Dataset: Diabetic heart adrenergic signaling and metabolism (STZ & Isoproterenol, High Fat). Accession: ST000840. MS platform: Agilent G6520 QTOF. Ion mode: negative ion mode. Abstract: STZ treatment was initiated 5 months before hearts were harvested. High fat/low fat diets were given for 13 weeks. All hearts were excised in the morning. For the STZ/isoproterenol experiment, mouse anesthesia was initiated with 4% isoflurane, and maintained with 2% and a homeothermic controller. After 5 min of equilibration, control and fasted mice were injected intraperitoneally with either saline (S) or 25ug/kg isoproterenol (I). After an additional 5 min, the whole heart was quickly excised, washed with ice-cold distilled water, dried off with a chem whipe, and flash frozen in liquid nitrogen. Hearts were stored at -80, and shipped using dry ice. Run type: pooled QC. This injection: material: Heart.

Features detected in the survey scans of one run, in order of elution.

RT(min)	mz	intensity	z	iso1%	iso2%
20.17	359.080	1.2e3	-	-	-
20.17	439.038	9.6e2	-	-	-
20.19	428.037	3.3e3	1	19	-
20.19	737.059	1.7e3	1	33	-
20.19	509.980	1.6e3	-	-	-
20.19	421.970	1.4e3	-	-	-
20.19	135.041	1.0e3	-	-	-
20.19	517.019	9.7e2	-	-	-
20.19	1084.114	9.1e2	1	43	-
20.19	775.031	8.8e2	-	-	-
20.19	773.039	8.7e2	-	-	-
20.19	441.953	8.2e2	-	-	-
20.21	561.959	4.2e3	1	30	-
20.21	753.054	3.2e3	1	34	-
20.21	1062.133	2.5e3	1	40	23
20.21	435.050	1.8e3	-	-	-
20.21	653.122	1.7e3	1	23	-
20.21	1078.105	1.3e3	1	40	-
20.21	527.991	1.3e3	-	-	-
20.21	701.084	1.3e3	-	-	-
20.21	581.964	1.2e3	-	-	-
20.21	639.935	1.1e3	1	47	-
20.21	483.985	1.0e3	-	-	-
20.22	704.130	3.3e3	1	29	-
20.22	516.036	1.9e3	-	-	-
20.22	717.065	1.9e3	-	-	-
20.22	150.973	1.5e3	-	-	-
20.22	1040.153	1.5e3	1	37	-
20.22	730.097	1.4e3	-	-	-
20.22	707.114	9.9e2	-	-	-
20.22	432.005	9.8e2	-	-	-
20.24	576.057	2.7e3	1	21	-
20.24	372.039	1.4e3	-	-	-
20.26	604.050	2.1e3	1	27	-
20.26	813.051	1.8e3	-	-	-
20.26	487.981	1.3e3	-	-	-
20.26	835.037	1.2e3	-	-	-
20.26	837.004	8.7e2	-	-	-
20.27	459.036	2.9e3	-	-	-
20.27	485.973	2.4e3	1	20	-
20.27	588.056	2.1e3	1	26	-
20.27	601.927	1.1e3	-	-	-
20.27	529.977	1.0e3	-	-	-
20.27	282.241	1.0e3	-	-	-
20.29	585.955	1.9e3	-	-	-
20.29	565.952	1.3e3	-	-	-
20.29	564.970	1.2e3	-	-	-
20.29	683.931	1.2e3	-	-	-
20.29	685.892	8.5e2	-	-	-
20.31	459.986	4.4e3	-	-	-
20.31	583.950	1.1e3	-	-	-
20.32	114.928	2.9e3	-	-	-
20.34	531.256	9.3e2	-	-	-
20.35	1033.910	3.9e3	1	23	-
20.35	165.012	1.6e3	-	-	-
20.35	276.883	1.1e3	-	-	-
20.35	196.914	9.5e2	-	-	-
20.37	232.898	4.4e3	-	-	-
20.37	96.965	3.4e3	-	-	-
20.37	121.024	2.6e3	-	-	-
20.37	134.914	9.7e2	-	-	-
20.39	78.955	4.4e3	-	-	-
20.39	254.968	3.1e3	-	-	-
20.39	352.846	1.9e3	-	-	-
20.39	360.864	1.3e3	-	-	-
20.39	414.833	1.2e3	-	-	-
20.39	138.925	9.1e2	-	-	-
20.39	280.901	9.0e2	-	-	-
20.42	158.923	1.6e3	-	-	-
20.42	220.892	1.1e3	-	-	-
20.42	280.897	9.4e2	-	-	-
20.44	330.871	2.5e3	-	-	-
20.44	436.806	2.4e3	-	-	-
20.45	1017.942	2.6e3	1	24	-
20.45	316.864	1.5e3	-	-	-
20.45	338.868	1.5e3	-	-	-
20.47	394.833	2.6e3	-	-	-
20.47	214.883	1.8e3	-	-	-
20.47	454.811	1.5e3	-	-	-
20.47	315.871	1.2e3	-	-	-
20.47	238.894	1.0e3	-	-	-
20.47	412.855	8.7e2	-	-	-
20.49	336.875	3.3e3	-	-	-
20.49	450.821	1.6e3	-	-	-
20.50	828.967	1.2e3	-	-	-
20.50	340.867	1.1e3	-	-	-
20.52	316.868	1.4e3	-	-	-
20.52	476.806	1.1e3	-	-	-
20.52	237.893	1.1e3	-	-	-
20.54	118.946	2.7e3	-	-	-
20.54	178.959	9.8e2	-	-	-
20.55	356.840	3.6e3	-	-	-
20.55	134.918	1.0e3	-	-	-
20.57	376.828	1.5e3	-	-	-
20.57	396.838	1.1e3	-	-	-
20.59	358.868	1.3e3	-	-	-
20.59	514.766	1.0e3	-	-	-
20.60	476.814	1.2e3	-	-	-
20.60	297.858	1.1e3	-	-	-
20.60	452.804	9.4e2	-	-	-
20.60	256.892	8.5e2	-	-	-
20.62	156.929	2.7e3	-	-	-
20.62	505.245	8.8e2	-	-	-
20.64	434.813	2.5e3	-	-	-
20.64	298.860	1.1e3	-	-	-
20.64	175.940	9.9e2	-	-	-
20.65	374.835	4.5e3	-	-	-
20.65	999.895	9.8e2	-	-	-
20.65	278.908	9.4e2	-	-	-
20.65	375.832	8.6e2	-	-	-
20.67	241.136	1.2e3	-	-	-
20.67	280.901	1.0e3	-	-	-
20.69	274.871	1.4e3	-	-	-
20.69	709.918	1.4e3	-	-	-
20.69	238.892	9.4e2	-	-	-
20.70	200.937	1.3e3	-	-	-
20.70	398.840	9.8e2	-	-	-
20.70	478.808	8.2e2	-	-	-
20.72	232.904	3.8e3	-	-	-
20.72	260.899	1.3e3	-	-	-
20.72	237.895	1.1e3	-	-	-
20.72	196.909	1.1e3	-	-	-
20.74	434.806	2.7e3	-	-	-
20.74	338.875	1.9e3	-	-	-
20.74	136.930	1.6e3	-	-	-
20.74	392.846	1.3e3	-	-	-
20.74	178.878	1.3e3	-	-	-
20.79	347.035	9.3e2	-	-	-
20.80	505.243	8.4e2	-	-	-
20.82	200.941	1.1e3	-	-	-
20.82	291.020	8.4e2	-	-	-
20.84	207.061	1.8e3	-	-	-
20.85	295.871	1.2e3	-	-	-
20.85	134.916	1.0e3	-	-	-
20.85	158.927	1.0e3	-	-	-
20.87	354.838	1.7e3	-	-	-
20.90	235.905	2.1e3	-	-	-
20.90	136.934	1.6e3	-	-	-
20.92	330.886	2.5e3	1	19	-
20.92	398.840	1.3e3	-	-	-
20.92	152.922	1.0e3	-	-	-
20.92	201.014	8.6e2	-	-	-
20.94	432.809	2.0e3	-	-	-
20.94	152.920	1.4e3	-	-	-
20.94	373.843	9.0e2	-	-	-
20.95	134.888	1.2e3	-	-	-
20.95	391.853	8.3e2	-	-	-
20.97	372.844	4.0e3	-	-	-
20.97	390.855	2.6e3	-	-	-
20.97	196.910	1.3e3	-	-	-
20.97	398.845	1.0e3	-	-	-
20.97	256.894	8.6e2	-	-	-
20.98	229.003	4.6e3	-	-	-
20.98	262.996	3.7e3	1	21	-
20.98	260.903	1.2e3	-	-	-
21.02	282.242	9.3e2	-	-	-
21.02	155.940	9.0e2	-	-	-
21.03	384.956	1.1e3	-	-	-
21.03	350.848	9.4e2	-	-	-
21.05	332.849	1.1e3	-	-	-
21.07	122.966	9.4e2	-	-	-
21.12	176.891	1.2e3	-	-	-
21.13	256.226	1.0e3	-	-	-
21.15	259.911	9.4e2	-	-	-
21.18	116.946	1.4e3	-	-	-
21.18	580.024	9.3e2	-	-	-
21.20	260.907	1.0e3	-	-	-
21.23	433.282	1.7e3	-	-	-
21.27	198.947	1.5e3	-	-	-
21.27	938.974	8.5e2	-	-	-
21.27	330.851	8.3e2	-	-	-
21.28	112.932	1.0e3	-	-	-
21.28	307.067	8.3e2	-	-	-
21.30	294.878	8.8e2	-	-	-
21.32	292.881	4.5e3	-	-	-
21.32	312.892	1.8e3	-	-	-
21.32	287.903	1.6e3	-	-	-
21.32	293.881	9.3e2	-	-	-
21.33	335.890	1.1e3	-	-	-
21.35	138.933	1.2e3	-	-	-
21.37	214.907	2.0e3	-	-	-
21.37	346.044	1.8e3	-	-	-
21.38	350.845	8.5e2	-	-	-
21.40	210.922	2.4e3	-	-	-
21.40	476.078	2.1e3	1	20	-
21.40	122.963	1.3e3	-	-	-
21.42	461.259	1.2e3	-	-	-
21.42	580.032	8.4e2	-	-	-
21.43	364.877	2.2e3	1	17	45
21.43	580.029	1.2e3	-	-	-
21.43	487.268	1.1e3	-	-	-
21.45	288.901	3.8e3	-	-	-
21.45	370.855	8.6e2	-	-	-
21.47	233.915	4.1e3	-	-	-
21.48	310.891	1.9e3	-	-	-
21.48	344.097	1.1e3	-	-	-
21.52	358.112	2.2e3	-	-	-
21.52	509.077	2.0e3	1	28	-
21.52	407.266	1.6e3	-	-	-
21.53	247.045	1.6e3	-	-	-
21.53	261.061	9.9e2	-	-	-
21.55	195.898	4.4e3	-	-	-
21.55	196.897	3.1e3	-	-	-
21.55	440.014	1.5e3	-	-	-
21.55	399.993	1.5e3	-	-	-
21.55	247.047	1.4e3	-	-	-
21.55	270.883	1.3e3	-	-	-
21.55	959.949	9.7e2	-	-	-
21.55	133.007	9.7e2	-	-	-
21.55	428.821	9.2e2	-	-	-
21.57	350.849	3.6e3	1	37	-
21.57	136.885	2.4e3	-	-	-
21.57	419.997	1.3e3	-	-	-
21.57	159.886	1.1e3	-	-	-
21.58	748.032	9.7e2	1	36	-
21.62	732.056	2.4e3	-	-	-
21.62	448.958	1.2e3	-	-	-
21.62	528.978	1.2e3	-	-	-
21.62	405.992	1.1e3	-	-	-
21.62	1058.116	1.0e3	1	46	-
21.63	740.030	1.1e3	-	-	-
21.63	446.001	9.5e2	-	-	-
21.65	734.028	1.9e3	-	-	-
21.65	747.302	1.5e3	1	42	25
21.65	386.984	1.5e3	-	-	-
21.65	756.018	1.1e3	-	-	-
21.66	385.985	2.1e3	-	-	-
21.66	581.952	1.9e3	-	-	-
21.66	734.021	1.7e3	-	-	-
21.66	373.025	9.5e2	-	-	-
21.68	777.000	1.3e3	-	-	-
21.68	96.965	1.3e3	-	-	-
21.70	466.979	2.8e3	-	-	-
21.70	150.973	1.6e3	-	-	-
21.70	192.981	1.3e3	-	-	-
21.70	138.974	1.3e3	-	-	-
21.70	282.242	9.5e2	-	-	-
21.71	739.028	3.6e3	-	-	-
21.71	426.987	2.9e3	-	-	-
21.71	1087.066	1.5e3	-	-	-
21.71	658.933	1.4e3	1	37	33
21.73	1065.084	4.2e3	1	40	-
21.73	528.974	1.9e3	-	-	-
21.73	267.063	1.8e3	-	-	-
21.73	420.955	1.6e3	-	-	-
21.73	640.920	1.5e3	1	43	28
21.73	432.989	1.3e3	-	-	-
21.73	658.928	1.2e3	-	-	-
21.73	737.020	9.9e2	1	41	-
21.73	450.001	8.9e2	-	-	-
21.75	388.984	1.1e3	-	-	-
21.75	1103.039	1.1e3	-	-	-
21.75	156.935	9.1e2	-	-	-
21.75	735.021	8.9e2	-	-	-
21.76	510.963	2.0e3	-	-	-
21.76	350.035	1.7e3	-	-	-
21.76	1081.060	1.6e3	-	-	-
21.76	484.966	1.6e3	-	-	-
21.76	292.880	1.5e3	-	-	-
21.76	588.938	1.1e3	-	-	-
21.76	582.951	1.1e3	-	-	-
21.76	422.950	9.5e2	-	-	-
21.78	755.015	4.1e3	-	-	-
21.78	451.000	3.4e3	-	-	-
21.78	390.991	2.7e3	-	-	-
21.78	577.041	2.2e3	1	24	-
21.78	703.051	1.6e3	1	29	-
21.78	564.940	1.4e3	1	39	-
21.78	373.020	1.1e3	-	-	-
21.78	1067.075	1.0e3	-	-	-
21.81	442.939	1.4e3	-	-	-
21.81	371.013	1.4e3	-	-	-
21.81	445.993	9.3e2	-	-	-
21.83	761.007	1.0e3	-	-	-
21.86	524.929	2.4e3	1	31	-
21.86	452.001	8.7e2	-	-	-
21.88	132.895	1.1e3	-	-	-
21.88	174.894	8.9e2	-	-	-
21.90	192.903	3.1e3	-	-	-
21.90	159.885	2.3e3	-	-	-
21.91	196.896	4.7e3	-	-	-
21.91	178.882	2.2e3	-	-	-
21.91	135.889	1.9e3	-	-	-
21.91	405.989	1.1e3	-	-	-
21.93	177.888	2.6e3	-	-	-
21.93	117.923	1.4e3	-	-	-
21.95	428.824	1.5e3	-	-	-
21.96	270.878	1.6e3	-	-	-
21.96	428.972	9.2e2	-	-	-
22.00	422.951	9.1e2	-	-	-
22.01	357.074	2.0e3	-	-	-
22.06	637.095	1.2e3	-	-	-
22.06	156.939	9.3e2	-	-	-
22.08	303.074	2.6e3	-	-	-
22.08	285.063	1.7e3	-	-	-
22.08	227.059	1.5e3	-	-	-
22.08	389.060	1.0e3	-	-	-
22.10	132.024	3.8e3	-	-	-
22.10	168.023	2.6e3	-	-	-
22.10	280.003	1.4e3	-	-	-
22.10	116.951	1.4e3	-	-	-
22.11	155.039	4.1e3	-	-	-
22.11	114.998	1.6e3	-	-	-
22.11	202.028	1.6e3	-	-	-
22.11	311.037	1.6e3	-	-	-
22.11	96.005	1.3e3	-	-	-
22.11	325.094	1.2e3	-	-	-
22.11	124.002	1.2e3	-	-	-
22.11	646.098	9.6e2	-	-	-
22.13	588.127	3.2e3	1	23	-
22.13	202.026	1.3e3	-	-	-
22.13	173.051	1.2e3	-	-	-
22.13	700.088	1.0e3	-	-	-
22.13	260.908	9.0e2	-	-	-
22.15	597.128	4.1e3	1	19	-
22.15	331.562	1.3e3	-	-	-
22.15	369.550	8.7e2	-	-	-
22.16	436.000	4.5e3	1	25	14
22.16	684.117	2.6e3	1	41	60
22.16	422.074	1.1e3	-	-	-
22.16	704.091	9.2e2	-	-	-
22.18	513.973	1.3e3	-	-	-
22.20	312.894	1.6e3	-	-	-
22.20	219.041	1.1e3	-	-	-
22.21	275.008	1.5e3	-	-	-
22.23	189.033	1.6e3	-	-	-
22.25	364.878	1.4e3	-	-	-
22.25	156.937	1.1e3	-	-	-
22.25	1112.956	1.1e3	-	-	-
22.26	208.926	3.4e3	-	-	-
22.26	292.881	2.9e3	-	-	-
22.26	210.922	1.7e3	-	-	-
22.26	310.890	1.7e3	-	-	-
22.26	214.906	1.7e3	-	-	-
22.26	366.874	1.1e3	-	-	-
22.26	338.884	9.1e2	-	-	-
22.28	233.915	3.1e3	-	-	-
22.28	234.912	2.7e3	-	-	-
22.28	306.065	2.6e3	-	-	-
22.28	122.963	1.5e3	-	-	-
22.29	665.048	4.7e3	1	22	12
22.29	224.998	3.4e3	-	-	-
22.29	332.017	1.4e3	-	-	-
22.29	239.016	8.2e2	-	-	-
22.31	386.972	3.0e3	1	14	12
22.31	687.031	1.1e3	-	-	-
22.31	385.978	9.9e2	-	-	-
22.31	337.887	9.5e2	-	-	-
22.33	308.999	2.3e3	-	-	-
22.33	157.008	1.4e3	-	-	-
22.34	125.018	1.9e3	-	-	-
22.38	280.224	8.8e2	-	-	-
22.39	579.009	2.5e3	-	-	-
22.39	580.025	1.3e3	-	-	-
22.41	259.910	9.6e2	-	-	-
22.43	425.078	1.7e3	-	-	-
22.44	301.003	2.9e3	-	-	-
22.44	67.016	1.5e3	-	-	-
22.44	410.070	1.2e3	-	-	-
22.46	87.004	2.6e3	-	-	-
22.46	154.988	1.9e3	-	-	-
22.48	451.934	2.1e3	-	-	-
22.48	377.980	1.2e3	-	-	-
22.49	248.967	1.1e3	-	-	-
22.49	300.006	9.8e2	-	-	-
22.51	411.064	4.3e3	1	24	8
22.51	116.020	4.3e3	-	-	-
22.51	378.978	4.2e3	-	-	-
22.51	147.023	3.0e3	-	-	-
22.51	198.946	2.7e3	-	-	-
22.51	212.992	2.1e3	-	-	-
22.51	661.052	9.5e2	-	-	-
22.53	280.228	9.7e2	-	-	-
22.54	85.025	2.4e3	-	-	-
22.54	259.913	9.8e2	-	-	-
22.56	112.007	2.5e3	-	-	-
22.56	229.002	1.9e3	-	-	-
22.58	620.000	4.4e3	1	22	-
22.59	449.937	1.6e3	-	-	-
22.59	764.026	1.5e3	1	29	-
22.59	528.910	1.4e3	1	36	-
22.59	174.949	1.4e3	-	-	-
22.63	452.934	1.3e3	-	-	-
22.64	117.013	8.3e2	-	-	-
22.66	156.937	1.3e3	-	-	-
22.66	214.908	1.1e3	-	-	-
22.69	184.978	1.3e3	-	-	-
22.69	352.848	9.2e2	-	-	-
22.76	306.064	2.3e3	1	21	-
22.83	196.967	4.4e3	-	-	-
22.83	152.979	1.4e3	-	-	-
22.83	259.912	1.3e3	-	-	-
22.84	194.902	3.1e3	-	-	-
22.86	282.241	8.9e2	-	-	-
22.86	330.905	8.6e2	-	-	-
22.88	134.890	9.9e2	-	-	-
22.89	168.983	1.7e3	-	-	-
22.89	324.934	8.7e2	-	-	-
22.91	156.940	1.5e3	-	-	-
22.92	314.896	9.5e2	-	-	-
